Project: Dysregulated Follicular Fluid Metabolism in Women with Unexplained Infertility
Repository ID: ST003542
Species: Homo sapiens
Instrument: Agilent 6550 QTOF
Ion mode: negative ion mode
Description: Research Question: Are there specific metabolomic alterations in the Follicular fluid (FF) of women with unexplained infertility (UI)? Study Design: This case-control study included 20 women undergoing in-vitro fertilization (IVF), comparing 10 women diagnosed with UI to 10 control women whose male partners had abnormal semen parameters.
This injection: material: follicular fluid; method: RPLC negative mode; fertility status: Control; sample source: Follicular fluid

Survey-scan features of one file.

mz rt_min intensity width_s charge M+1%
604.9989 8.71 3.7e3 105 - -
480.9829 8.71 3.7e3 40 - -
544.9974 8.71 3.5e3 172 - -
339.2461 8.71 3.0e3 33 - -
641.0048 8.71 3.0e3 125 - -
663.0057 8.71 2.9e3 116 - -
503.2859 8.71 2.8e3 23 - -
816.5608 8.71 2.8e3 25 1 53
240.9849 8.71 2.3e3 160 - -
357.2120 8.71 2.1e3 21 - -
703.0123 8.71 2.0e3 88 - -
637.0024 8.77 3.6e3 163 - -
643.0060 8.77 2.9e3 121 - -
443.3035 8.77 2.8e3 33 - -
679.0092 8.77 2.8e3 105 - -
342.2577 8.77 2.5e3 26 - -
307.1970 8.77 1.8e3 22 - -
792.5610 8.83 4.2e3 36 1 45
225.2166 8.83 3.6e3 26 - -
651.0056 8.83 3.5e3 168 - -
363.2461 8.83 2.1e3 26 - -
333.2120 8.83 2.0e3 33 - -
364.0489 8.83 1.5e3 36 - -
277.2110 8.89 3.2e3 26 - -
351.2467 8.89 3.1e3 30 - -
683.0109 8.89 2.8e3 85 - -
312.2474 8.89 2.2e3 22 - -
275.1625 8.96 1.3e3 19 - -
669.0064 9.02 3.5e3 160 - -
931.5989 9.02 3.4e3 26 - -
407.2709 9.02 2.8e3 59 - -
441.2472 9.02 2.8e3 22 - -
495.2707 9.02 2.8e3 33 - -
697.0102 9.02 2.6e3 97 - -
715.0139 9.02 2.5e3 82 - -
842.5768 9.08 3.8e3 26 1 61
774.5518 9.08 3.8e3 26 - -
413.2979 9.08 3.6e3 37 - -
695.0127 9.08 2.4e3 51 - -
721.0164 9.08 2.1e3 76 - -
341.2620 9.08 1.8e3 19 - -
739.0219 9.08 1.8e3 36 - -
377.2618 9.08 1.6e3 15 - -
376.9907 9.08 1.4e3 26 - -
845.1571 9.08 1.4e3 15 - -
371.2520 9.15 4.6e3 22 - -
285.2371 9.15 3.5e3 36 - -
701.0081 9.15 2.7e3 116 - -
361.2313 9.15 2.7e3 33 - -
385.2292 9.15 2.6e3 37 - -
605.3060 9.15 2.3e3 21 - -
338.2632 9.15 2.3e3 22 - -
280.9796 9.15 2.0e3 37 - -
386.2304 9.21 4.7e3 40 - -
822.5369 9.21 4.4e3 18 - -
659.0071 9.21 3.0e3 124 - -
957.6165 9.21 2.7e3 18 - -
389.2581 9.21 2.6e3 32 - -
693.0100 9.21 2.6e3 106 - -
725.0128 9.21 2.3e3 79 - -
723.0129 9.21 2.2e3 94 - -
999.6212 9.21 2.1e3 43 - -
775.0233 9.21 1.5e3 40 - -
832.5044 9.26 4.6e3 25 1 47
453.3134 9.26 3.4e3 17 - -
535.2987 9.26 2.8e3 64 - -
732.4110 9.26 2.5e3 54 - -
707.0123 9.26 2.5e3 119 - -
689.0105 9.26 2.4e3 110 - -
685.0092 9.26 2.3e3 82 - -
709.0137 9.26 2.2e3 87 - -
765.0197 9.26 1.9e3 43 - -
455.3634 9.33 5.1e3 36 - -
409.2873 9.33 4.7e3 31 - -
363.2035 9.33 4.2e3 25 - -
362.2309 9.33 4.1e3 39 - -
928.5549 9.33 4.0e3 24 - -
411.2967 9.33 3.5e3 28 - -
423.3043 9.33 3.4e3 25 - -
477.3148 9.33 2.9e3 36 - -
713.0091 9.33 2.5e3 108 - -
794.5766 9.33 2.5e3 47 - -
711.0121 9.33 2.4e3 106 - -
788.4993 9.33 2.3e3 14 - -
408.9901 9.33 2.3e3 50 - -
246.9919 9.33 2.3e3 17 - -
705.0098 9.33 2.3e3 97 - -
699.0086 9.33 2.2e3 99 - -
282.9747 9.33 2.1e3 28 - -
272.9907 9.33 2.1e3 65 - -
717.0125 9.33 2.0e3 92 - -
440.0652 9.33 2.0e3 14 - -
846.5192 9.38 5.1e3 21 - -
624.2953 9.38 4.6e3 21 - -
571.2803 9.38 4.6e3 43 - -
645.2912 9.38 4.4e3 39 - -
505.3427 9.38 4.3e3 59 - -
614.2673 9.38 4.0e3 17 - -
455.3295 9.38 3.8e3 43 - -
642.3523 9.38 3.7e3 32 - -
634.3239 9.38 3.4e3 28 - -
335.2287 9.38 3.0e3 21 - -
691.0113 9.38 2.7e3 87 - -
687.0074 9.38 2.7e3 120 - -
729.0118 9.38 2.5e3 102 - -
549.3670 9.38 2.4e3 39 - -
475.2539 9.38 2.3e3 17 - -
719.0082 9.38 2.2e3 90 - -
761.0160 9.38 2.0e3 39 - -
350.9942 9.38 1.9e3 43 - -
769.0217 9.38 1.9e3 51 - -
425.3190 9.43 5.2e3 24 - -
550.3431 9.43 3.9e3 28 - -
373.2670 9.43 3.8e3 27 - -
416.0666 9.43 3.8e3 20 - -
418.0632 9.43 3.5e3 16 - -
269.2426 9.43 3.4e3 24 - -
352.0496 9.43 3.1e3 63 - -
989.6433 9.43 2.9e3 13 - -
354.2935 9.43 2.4e3 13 - -
959.6344 9.43 2.4e3 27 - -
392.9893 9.43 2.4e3 40 - -
459.3043 9.43 2.1e3 35 - -
731.0109 9.43 2.1e3 93 - -
352.9850 9.43 2.1e3 58 - -
363.2397 9.43 2.1e3 13 - -
382.9943 9.43 2.1e3 47 - -
753.0184 9.43 1.9e3 60 - -
360.9935 9.43 1.8e3 21 - -
424.9949 9.43 1.7e3 28 - -
367.2562 9.50 5.0e3 29 - -
417.2938 9.50 4.8e3 32 - -
444.0790 9.50 4.6e3 25 - -
538.2602 9.50 3.9e3 18 - -
499.3081 9.50 2.9e3 28 - -
380.3094 9.50 2.8e3 15 - -
268.9920 9.50 1.8e3 36 - -
375.2828 9.55 5.1e3 25 - -
388.2462 9.55 4.2e3 35 - -
405.2942 9.55 3.4e3 21 - -
580.3505 9.55 3.2e3 14 - -
733.0057 9.55 2.2e3 55 - -
737.0097 9.55 2.0e3 39 - -
328.9886 9.55 1.9e3 25 - -
381.2739 9.60 3.1e3 25 - -
804.5983 9.60 2.8e3 14 - -
506.9995 9.60 2.2e3 36 - -
691.3863 9.68 4.9e3 21 - -
956.5853 9.68 4.4e3 29 1 61
351.2827 9.68 3.6e3 18 - -
667.3057 9.68 3.3e3 29 - -
980.5838 9.68 2.8e3 21 - -
407.3085 9.74 4.9e3 29 - -
381.2243 9.74 4.3e3 31 - -
307.2580 9.74 4.2e3 26 - -
425.2530 9.74 3.1e3 25 - -
986.6848 9.74 2.8e3 21 - -
395.2666 9.74 2.6e3 15 - -
402.2927 9.74 2.6e3 15 - -
459.2414 9.80 5.2e3 51 - -
988.6872 9.80 4.1e3 35 - -
623.3067 9.80 2.3e3 36 - -
360.9876 9.80 2.3e3 25 - -
551.3816 9.85 4.1e3 60 - -
709.0039 9.85 2.1e3 24 - -
333.2720 9.92 4.4e3 21 - -
407.3437 9.92 3.0e3 24 - -
428.3128 9.92 2.9e3 21 - -
508.9978 9.92 2.5e3 61 - -
962.6855 9.92 2.5e3 14 - -
478.9943 9.92 2.4e3 93 - -
315.2473 9.92 2.3e3 39 - -
751.0110 9.92 2.1e3 99 - -
793.0082 9.92 2.0e3 18 - -
503.3418 9.98 4.6e3 21 - -
676.2527 9.98 4.1e3 17 - -
555.4144 9.98 3.8e3 24 - -
419.3418 9.98 3.5e3 19 - -
298.9899 9.98 3.0e3 100 - -
446.9938 9.98 2.4e3 96 - -
348.9907 9.98 2.4e3 99 - -
116.9923 10.02 4.7e3 107 - -
574.3394 10.02 4.7e3 22 - -
353.2072 10.02 4.1e3 48 - -
972.7075 10.02 4.0e3 15 - -
367.2252 10.02 4.0e3 22 - -
220.9805 10.02 2.9e3 126 - -
153.8642 10.02 2.6e3 49 - -
368.1549 10.02 2.5e3 17 - -
683.0026 10.02 2.4e3 41 - -
644.9977 10.02 2.4e3 17 - -
487.3297 10.08 4.7e3 48 - -
457.3331 10.08 4.5e3 22 - -
266.9818 10.08 4.4e3 298 - -
598.2797 10.08 3.6e3 47 - -
579.4153 10.08 2.9e3 16 - -
290.9901 10.08 2.9e3 74 - -
465.2330 10.08 2.9e3 21 - -
302.9855 10.08 2.8e3 96 - -
154.9885 10.08 2.8e3 99 - -
284.9908 10.08 2.7e3 83 - -
240.9864 10.08 2.7e3 62 - -
296.9916 10.08 2.6e3 78 - -
811.0073 10.08 2.4e3 26 - -
326.9870 10.08 2.4e3 81 - -
394.9922 10.08 2.4e3 31 - -
581.3069 10.08 2.3e3 23 - -
476.9972 10.08 2.3e3 64 - -
583.4467 10.13 4.6e3 29 - -
242.9817 10.13 4.1e3 278 - -
529.3552 10.13 3.7e3 18 - -
590.2480 10.13 3.7e3 32 - -
416.9913 10.13 3.3e3 117 - -
534.2964 10.13 3.0e3 20 - -
516.3010 10.13 2.9e3 12 - -
218.9844 10.13 2.8e3 53 - -
342.9862 10.13 2.8e3 117 - -
158.8425 10.13 2.6e3 41 - -
593.0028 10.13 2.6e3 12 - -
559.0013 10.13 2.5e3 57 - -
308.9890 10.13 2.5e3 272 - -
460.9951 10.13 2.5e3 106 - -
542.9979 10.13 2.5e3 74 - -
404.9938 10.13 2.3e3 89 - -
252.9871 10.13 2.2e3 75 - -
611.0009 10.13 2.2e3 75 - -
226.9900 10.13 2.2e3 50 - -
274.9893 10.13 2.1e3 43 - -
437.2627 10.17 4.9e3 29 - -
581.4261 10.17 4.5e3 21 - -
204.9857 10.17 4.4e3 103 - -
530.9979 10.17 3.6e3 64 - -
228.9855 10.17 3.5e3 285 - -
603.4224 10.17 2.8e3 18 - -
300.9904 10.17 2.8e3 71 - -
494.9976 10.17 2.7e3 110 - -
542.8378 10.17 2.7e3 16 - -
330.9845 10.17 2.7e3 51 - -
244.9802 10.17 2.7e3 99 - -
442.9954 10.17 2.4e3 99 - -
272.9910 10.17 2.4e3 43 - -
869.0065 10.17 2.3e3 19 - -
370.9903 10.17 2.2e3 43 - -
470.9928 10.17 2.2e3 46 - -
550.9998 10.17 2.1e3 53 - -
180.9857 10.23 3.7e3 111 - -
192.9853 10.23 3.6e3 111 - -
667.5012 10.23 3.6e3 13 - -
476.2755 10.23 3.4e3 40 - -
316.9863 10.23 3.3e3 76 - -
612.3673 10.23 2.8e3 16 - -
434.9899 10.23 2.8e3 114 - -
627.4250 10.23 2.7e3 32 - -
450.9921 10.23 2.6e3 54 - -
376.9894 10.23 2.6e3 59 - -
328.9890 10.23 2.5e3 64 - -
314.9866 10.23 2.5e3 77 - -
388.9918 10.23 2.5e3 54 - -
386.9909 10.23 2.4e3 120 - -
444.9963 10.23 2.4e3 110 - -
258.9912 10.23 2.3e3 39 - -
468.9940 10.23 2.1e3 88 - -
673.0003 10.23 2.1e3 61 - -
557.3855 10.28 4.8e3 16 - -
216.9860 10.28 4.5e3 110 - -
295.2215 10.28 3.7e3 17 - -
651.4212 10.28 3.6e3 17 - -
480.9948 10.28 3.3e3 96 - -
643.2328 10.28 3.1e3 86 - -
598.3894 10.28 3.0e3 25 - -
240.9854 10.28 2.9e3 55 - -
392.9899 10.28 2.9e3 51 - -
403.2549 10.28 2.9e3 13 - -
198.8031 10.28 2.8e3 27 - -
372.9928 10.28 2.8e3 89 - -
338.9914 10.28 2.7e3 58 - -
402.9900 10.28 2.5e3 67 - -
268.9887 10.28 2.3e3 74 - -
414.9920 10.28 2.3e3 93 - -
456.9936 10.28 2.3e3 128 - -
490.9973 10.28 2.3e3 17 - -
533.0009 10.28 2.3e3 80 - -
424.9915 10.28 2.2e3 73 - -
502.9948 10.28 2.1e3 38 - -
578.9998 10.28 2.1e3 51 - -
364.9892 10.28 2.1e3 74 - -
653.4300 10.35 4.6e3 24 - -
633.4489 10.35 3.4e3 13 - -
673.4077 10.35 3.3e3 13 - -
292.9827 10.35 2.8e3 121 - -
310.9887 10.35 2.4e3 99 - -
557.0005 10.35 2.3e3 67 - -
420.9928 10.35 2.3e3 50 - -
320.9872 10.35 2.2e3 31 - -
681.4608 10.40 5.1e3 34 - -
606.4678 10.40 5.0e3 22 - -
585.4131 10.40 4.5e3 32 - -
304.9854 10.40 4.0e3 54 - -
527.4055 10.40 3.6e3 15 - -
380.9911 10.40 3.5e3 103 3 87
675.4172 10.40 3.4e3 15 - -
348.9900 10.40 2.4e3 41 - -
232.9799 10.40 2.3e3 45 - -
500.9954 10.40 2.1e3 61 - -
599.4533 10.46 4.6e3 22 - -
691.4887 10.46 4.4e3 41 1 41
683.4603 10.46 2.8e3 18 - -
276.9872 10.46 2.4e3 39 - -
621.0051 10.46 1.8e3 35 - -
408.9902 10.53 2.6e3 68 - -
246.9920 10.53 2.3e3 31 - -
614.9993 10.53 1.8e3 17 - -
657.4844 10.59 4.6e3 24 - -
218.0259 10.59 4.4e3 27 - -
219.0215 10.59 3.9e3 34 - -
262.0314 10.59 3.0e3 20 - -
566.9943 10.59 2.4e3 64 - -
595.0012 10.59 2.4e3 17 - -
624.4053 10.59 2.2e3 20 - -
490.9932 10.59 2.2e3 24 - -
603.0005 10.59 2.1e3 27 - -
278.9877 10.59 2.0e3 35 - -
162.9959 10.59 1.9e3 27 - -
312.9913 10.59 1.9e3 31 - -
592.9978 10.59 1.8e3 31 - -
458.9889 10.59 1.8e3 41 - -
695.4771 10.65 4.2e3 31 - -
634.5003 10.65 2.6e3 19 - -
577.0030 10.65 2.5e3 89 - -
626.4159 10.65 2.4e3 24 - -
383.3446 10.65 2.3e3 16 - -
352.0493 10.65 2.2e3 34 - -
683.0048 10.65 1.6e3 48 - -
671.4867 10.74 4.5e3 27 1 52
144.8655 10.74 4.3e3 38 - -
509.4473 10.74 3.6e3 16 - -
146.8624 10.74 3.6e3 41 - -
636.4531 10.74 2.6e3 16 - -
616.9953 10.74 2.0e3 19 - -
636.9960 10.74 1.9e3 33 - -
813.5222 10.80 2.6e3 14 - -
154.8939 10.80 2.2e3 45 - -
757.5406 10.86 4.2e3 21 1 55
693.4752 10.86 3.1e3 17 - -
713.5422 10.86 2.9e3 28 - -
598.4650 10.86 2.6e3 14 - -
483.2784 10.86 1.7e3 37 - -
815.5277 10.93 3.9e3 25 - -
910.5646 10.93 3.2e3 17 - -
808.5145 10.93 2.1e3 14 - -
651.4643 10.98 3.9e3 18 - -
928.5764 10.98 3.0e3 17 1 52
904.5746 10.98 1.6e3 41 - -
754.5190 11.04 5.2e3 14 - -
860.6197 11.04 4.8e3 14 - -
627.4651 11.04 4.6e3 14 - -
912.5808 11.04 4.2e3 14 1 62
495.3063 11.04 3.4e3 17 - -
474.3529 11.04 3.1e3 14 - -
491.3125 11.04 2.9e3 17 - -
661.4293 11.04 2.7e3 17 - -
703.5029 11.04 2.6e3 18 - -
874.5419 11.04 2.2e3 30 - -
655.4926 11.15 4.6e3 15 - -
700.5875 11.15 4.1e3 18 - -
507.3727 11.15 3.8e3 18 - -
690.4985 11.15 3.5e3 22 - -
658.5662 11.15 3.3e3 14 - -
744.6113 11.15 1.9e3 18 - -
674.5018 11.21 5.2e3 23 - -
631.4917 11.21 5.0e3 23 1 42
769.6080 11.21 4.4e3 20 - -
718.5238 11.21 3.9e3 26 - -
781.5063 11.27 4.1e3 18 - -
758.5210 11.27 2.7e3 26 - -
907.5190 11.27 2.7e3 23 1 58
894.5396 11.27 1.6e3 26 - -
811.5370 11.34 4.9e3 23 - -
659.5247 11.34 4.4e3 19 - -
876.5553 11.34 4.0e3 41 1 64
671.4550 11.34 2.4e3 19 - -
782.5887 11.34 1.9e3 19 - -
895.5382 11.34 1.9e3 19 1 80
695.4545 11.34 1.7e3 15 - -
813.5636 11.42 4.4e3 36 - -
655.6024 11.42 3.6e3 16 - -
320.9851 11.42 1.0e3 20 - -
810.6933 11.47 4.0e3 16 - -
814.5765 11.47 3.9e3 29 - -
875.5525 11.47 2.6e3 41 - -
812.7019 11.47 2.5e3 16 - -
370.9909 11.47 1.2e3 29 - -
899.5525 11.53 3.6e3 29 1 54
866.5490 11.53 3.5e3 24 - -
707.4903 11.53 1.8e3 29 - -
715.5609 11.61 2.5e3 53 - -
730.5567 11.61 2.2e3 29 1 61
801.5939 11.69 4.9e3 36 - -
934.8096 11.69 4.8e3 20 - -
922.8083 11.69 4.8e3 20 1 50
